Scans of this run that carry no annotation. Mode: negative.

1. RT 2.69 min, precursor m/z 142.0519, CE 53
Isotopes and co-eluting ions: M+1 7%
<m_z>142.0521 91.9756 98.9491 75.0304 55.9852 53.0611</m_z>
<abundance>100.0 20.0 17.0 14.8 13.6 13.1</abundance>

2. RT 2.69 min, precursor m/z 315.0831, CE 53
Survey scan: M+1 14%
<m_z>249.4024 190.8555 85.8391 123.7486 68.9594 154.1945 79.3262</m_z>
<abundance>100.0 97.3 95.5 87.0 83.7 82.8 80.8</abundance>

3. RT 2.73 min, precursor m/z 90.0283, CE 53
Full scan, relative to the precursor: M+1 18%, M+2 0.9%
<m_z>90.0286 88.0127 72.0173 65.9251 52.9423</m_z>
<abundance>100.0 2.7 2.0 1.7 1.5</abundance>

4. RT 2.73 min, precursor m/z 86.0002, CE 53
<m_z>86.0002 67.7275 69.9803 71.3264</m_z>
<abundance>100.0 20.3 18.8 17.5</abundance>

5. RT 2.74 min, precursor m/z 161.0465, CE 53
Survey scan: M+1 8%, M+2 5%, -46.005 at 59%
<m_z>87.0094 91.9727 57.0344 99.0463 161.0470 112.1333</m_z>
<abundance>100.0 61.3 49.9 43.2 40.0 26.1</abundance>

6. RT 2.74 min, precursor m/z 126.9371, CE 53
<m_z>82.9465 91.9750 121.2175 82.0102 125.3434 60.5288</m_z>
<abundance>100.0 87.1 54.8 53.3 48.2 45.2</abundance>

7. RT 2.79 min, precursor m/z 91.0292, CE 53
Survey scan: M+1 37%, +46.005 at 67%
<m_z>91.0294 84.5996 64.7318 60.3131 55.8358 57.1365</m_z>
<abundance>100.0 7.3 7.2 7.0 6.9 6.3</abundance>

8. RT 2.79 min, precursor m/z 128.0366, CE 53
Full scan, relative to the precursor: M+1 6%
<m_z>128.0367 82.0305 91.9752 78.9972 72.9885</m_z>
<abundance>100.0 2.4 2.4 1.6 1.5</abundance>

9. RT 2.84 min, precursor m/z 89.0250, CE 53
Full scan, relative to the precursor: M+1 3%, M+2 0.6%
<m_z>89.0250 71.0140 87.0094</m_z>
<abundance>100.0 3.0 1.9</abundance>

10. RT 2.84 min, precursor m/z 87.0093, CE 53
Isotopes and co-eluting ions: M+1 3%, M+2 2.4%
<m_z>87.0093 59.0136 76.0528 61.1298 83.7414 83.5157</m_z>
<abundance>100.0 10.7 5.1 4.8 4.7 4.6</abundance>

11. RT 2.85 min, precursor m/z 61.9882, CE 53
<m_z>61.9883</m_z>
<abundance>100.0</abundance>

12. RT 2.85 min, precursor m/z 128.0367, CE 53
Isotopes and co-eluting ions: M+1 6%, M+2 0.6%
<m_z>84.9437 56.3879 104.6077 70.4200</m_z>
<abundance>100.0 48.4 40.5 31.3</abundance>

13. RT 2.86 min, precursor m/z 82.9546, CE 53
<m_z>82.9546 66.9592</m_z>
<abundance>100.0 14.8</abundance>

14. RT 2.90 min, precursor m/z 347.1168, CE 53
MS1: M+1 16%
<m_z>347.1174 122.0388 79.9576 80.9655 267.1601 96.9614 150.0697 135.0469 230.2340 91.9753 257.2606 108.1284 174.1552 76.8904</m_z>
<abundance>100.0 72.0 69.0 63.4 14.3 12.3 10.2 9.2 9.1 8.9 8.2 8.1 7.8 6.4</abundance>

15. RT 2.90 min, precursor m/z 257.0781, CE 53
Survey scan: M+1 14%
<m_z>129.4004 63.1407 52.9291</m_z>
<abundance>100.0 85.1 79.1</abundance>

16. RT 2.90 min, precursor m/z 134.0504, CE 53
<m_z>134.0503 113.0350 54.9841 52.0597 50.0326</m_z>
<abundance>100.0 10.7 7.2 6.7 6.2</abundance>

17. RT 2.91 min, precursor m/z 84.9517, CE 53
<m_z>84.9517 68.9563 67.9913</m_z>
<abundance>100.0 15.3 1.1</abundance>

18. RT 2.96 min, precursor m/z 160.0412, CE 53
<m_z>160.0416 58.0297 92.0515 91.9751 118.0314 116.0523 106.1226</m_z>
<abundance>100.0 5.9 5.5 5.0 4.7 3.9 3.6</abundance>

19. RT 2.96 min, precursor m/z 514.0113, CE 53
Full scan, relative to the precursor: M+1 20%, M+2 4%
<m_z>193.0511 91.9769 134.0385 160.0409 133.0313 91.9719 445.2108 287.1440 187.7994</m_z>
<abundance>100.0 85.7 67.8 55.4 49.4 41.3 38.0 37.6 37.5</abundance>

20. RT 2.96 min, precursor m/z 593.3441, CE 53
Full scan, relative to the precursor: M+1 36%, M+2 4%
<m_z>464.3002 205.9797 136.1655 154.2505 90.4494 128.3415</m_z>
<abundance>100.0 77.1 66.6 66.4 63.4 60.1</abundance>

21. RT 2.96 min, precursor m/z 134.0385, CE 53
<m_z>134.0394 95.9815 54.9334</m_z>
<abundance>100.0 35.4 28.3</abundance>

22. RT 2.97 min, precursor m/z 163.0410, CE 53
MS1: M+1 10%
<m_z>119.0515 93.0355 163.0416 109.1199 95.0609 157.1378</m_z>
<abundance>100.0 12.5 9.3 4.1 3.6 3.5</abundance>

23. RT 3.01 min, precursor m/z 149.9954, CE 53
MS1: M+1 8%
<m_z>149.9958 51.9087</m_z>
<abundance>100.0 40.1</abundance>

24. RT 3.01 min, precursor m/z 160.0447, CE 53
<m_z>160.0415 58.0297 92.0513 116.0521 118.0313</m_z>
<abundance>100.0 8.6 7.0 6.3 3.2</abundance>

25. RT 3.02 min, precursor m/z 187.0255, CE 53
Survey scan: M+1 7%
<m_z>115.0223 125.0256 104.0850 99.0464 161.1069 91.9760 136.0366 106.0988 91.9625</m_z>
<abundance>100.0 62.9 24.3 24.0 23.3 23.3 21.2 20.7 20.3</abundance>

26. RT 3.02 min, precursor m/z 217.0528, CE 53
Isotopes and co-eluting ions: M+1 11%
<m_z>115.0222 217.0533 72.8299 104.0619 150.3879 88.6008 108.5523 174.3625 164.4973 161.6512 64.7565</m_z>
<abundance>100.0 71.5 10.9 10.8 10.1 9.9 9.5 9.3 8.9 8.7 8.4</abundance>

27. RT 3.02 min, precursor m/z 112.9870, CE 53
<m_z>68.9958 91.9728 90.9612 53.3946 110.4071 91.1722 75.8390 63.3208</m_z>
<abundance>100.0 15.5 15.1 14.7 14.7 13.3 13.2 12.8</abundance>

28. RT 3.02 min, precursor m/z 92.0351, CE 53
<m_z>92.0353 73.8975 79.7906 60.0295</m_z>
<abundance>100.0 25.1 21.5 20.7</abundance>

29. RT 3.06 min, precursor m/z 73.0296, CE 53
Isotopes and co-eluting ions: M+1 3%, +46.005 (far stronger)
<m_z>73.0297 55.0187 68.6699 53.0186</m_z>
<abundance>100.0 20.2 6.7 5.8</abundance>

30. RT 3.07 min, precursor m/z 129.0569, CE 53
<m_z>91.9752 84.9434 70.1991</m_z>
<abundance>100.0 71.3 68.3</abundance>

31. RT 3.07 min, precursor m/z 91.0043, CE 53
<m_z>71.4583 76.6789 69.2258 72.1605 51.5514</m_z>
<abundance>100.0 91.9 82.9 73.4 69.7</abundance>

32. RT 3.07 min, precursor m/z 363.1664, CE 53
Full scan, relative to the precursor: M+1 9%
<m_z>187.1347 363.1661 209.7550 80.9343 60.0537 115.0860 75.0090 82.9869</m_z>
<abundance>100.0 58.1 55.5 50.1 48.6 47.5 39.1 38.6</abundance>

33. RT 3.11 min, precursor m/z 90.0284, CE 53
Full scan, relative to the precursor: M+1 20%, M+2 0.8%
<m_z>90.0284 72.0174 76.1753 50.8919</m_z>
<abundance>100.0 1.9 1.7 1.4</abundance>

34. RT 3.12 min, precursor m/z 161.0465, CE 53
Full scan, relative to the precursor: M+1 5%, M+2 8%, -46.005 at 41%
<m_z>101.0256 99.0464 161.0465 59.0136 87.0094 79.9976 63.9656</m_z>
<abundance>100.0 86.3 85.2 57.0 50.6 32.8 31.3</abundance>

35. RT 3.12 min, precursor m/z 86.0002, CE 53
<m_z>86.0001 67.3228 56.4428 61.3290</m_z>
<abundance>100.0 16.7 13.6 13.1</abundance>

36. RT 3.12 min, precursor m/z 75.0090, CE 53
<m_z>75.0089 67.8345</m_z>
<abundance>100.0 13.2</abundance>

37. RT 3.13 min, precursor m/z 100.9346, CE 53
<m_z>100.9346 97.5686 99.1521 82.7615 50.7738 57.0898 67.4992 59.2535 58.7277</m_z>
<abundance>100.0 65.8 54.1 49.3 47.4 44.6 44.1 43.7 40.4</abundance>

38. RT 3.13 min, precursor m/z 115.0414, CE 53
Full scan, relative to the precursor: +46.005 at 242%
<m_z>67.8011 72.2721 87.9564 69.3638 70.3130 56.3233 53.7107 51.2287</m_z>
<abundance>100.0 96.4 95.1 91.0 89.0 79.7 78.7 70.4</abundance>

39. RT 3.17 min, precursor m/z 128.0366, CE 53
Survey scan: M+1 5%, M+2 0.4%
<m_z>128.0367 82.0301 91.9739 62.9785 56.0472</m_z>
<abundance>100.0 2.4 1.1 0.7 0.7</abundance>

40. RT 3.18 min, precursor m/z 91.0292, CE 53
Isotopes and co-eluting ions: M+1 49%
<m_z>91.0293 84.9658 57.0568 57.9722</m_z>
<abundance>100.0 8.5 7.8 7.7</abundance>

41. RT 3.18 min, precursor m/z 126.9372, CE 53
<m_z>91.9747 112.3034 63.0583 120.4592 56.6800 57.4440 56.2000 65.6503 62.6862</m_z>
<abundance>100.0 79.5 75.8 68.0 62.2 62.0 61.4 57.8 56.3</abundance>

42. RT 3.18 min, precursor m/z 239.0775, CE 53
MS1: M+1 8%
<m_z>158.2599 124.6500 197.8561 145.7102 57.0058</m_z>
<abundance>100.0 89.9 87.9 85.8 69.9</abundance>

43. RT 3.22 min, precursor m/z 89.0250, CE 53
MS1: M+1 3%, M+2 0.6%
<m_z>89.0250 71.0139 87.0093</m_z>
<abundance>100.0 2.8 2.2</abundance>

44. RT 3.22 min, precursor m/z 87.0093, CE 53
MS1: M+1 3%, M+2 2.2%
<m_z>87.0093 59.0137 75.8701 59.3417 66.4549 79.3374 71.4523 51.1633</m_z>
<abundance>100.0 11.4 6.6 6.2 6.0 5.8 5.4 5.3</abundance>

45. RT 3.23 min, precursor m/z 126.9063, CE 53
<m_z>126.9065 82.9465</m_z>
<abundance>100.0 1.7</abundance>

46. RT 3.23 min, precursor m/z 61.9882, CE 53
<m_z>61.9883</m_z>
<abundance>100.0</abundance>

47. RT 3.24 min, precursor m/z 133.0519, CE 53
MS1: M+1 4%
<m_z>133.0519 71.0140 57.0343 75.0087 91.9728 96.0712 98.9228</m_z>
<abundance>100.0 33.8 24.4 23.3 18.8 18.4 17.3</abundance>

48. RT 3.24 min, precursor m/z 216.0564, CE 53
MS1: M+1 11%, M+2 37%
<m_z>114.0258 216.0564 201.8804 183.8406 169.0327</m_z>
<abundance>100.0 54.9 16.0 14.3 13.2</abundance>

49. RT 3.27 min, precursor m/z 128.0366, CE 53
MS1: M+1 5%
<m_z>126.1406 63.9813 109.0680 55.9362</m_z>
<abundance>100.0 98.6 85.4 77.9</abundance>

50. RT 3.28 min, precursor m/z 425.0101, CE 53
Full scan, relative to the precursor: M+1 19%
<m_z>126.9062 122.1685 421.6193 408.1393 55.1472 63.0996 59.0707 54.3068</m_z>
<abundance>100.0 25.9 21.6 21.3 20.0 19.5 19.0 18.9</abundance>

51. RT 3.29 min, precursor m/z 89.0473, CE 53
<m_z>71.0139 87.0096</m_z>
<abundance>100.0 62.1</abundance>

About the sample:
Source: Rattus norvegicus
Acquired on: Thermo Q Exactive Orbitrap
Sample: dose: 15 mg/kg/day; material: serum; treatment: fluoxetine; health: chronic social isolation (depression model); time: 3 weeks treatment; chromatography: HILIC; SeQuant ZIC-HILIC (150 x 2.1mm,5um)
Project: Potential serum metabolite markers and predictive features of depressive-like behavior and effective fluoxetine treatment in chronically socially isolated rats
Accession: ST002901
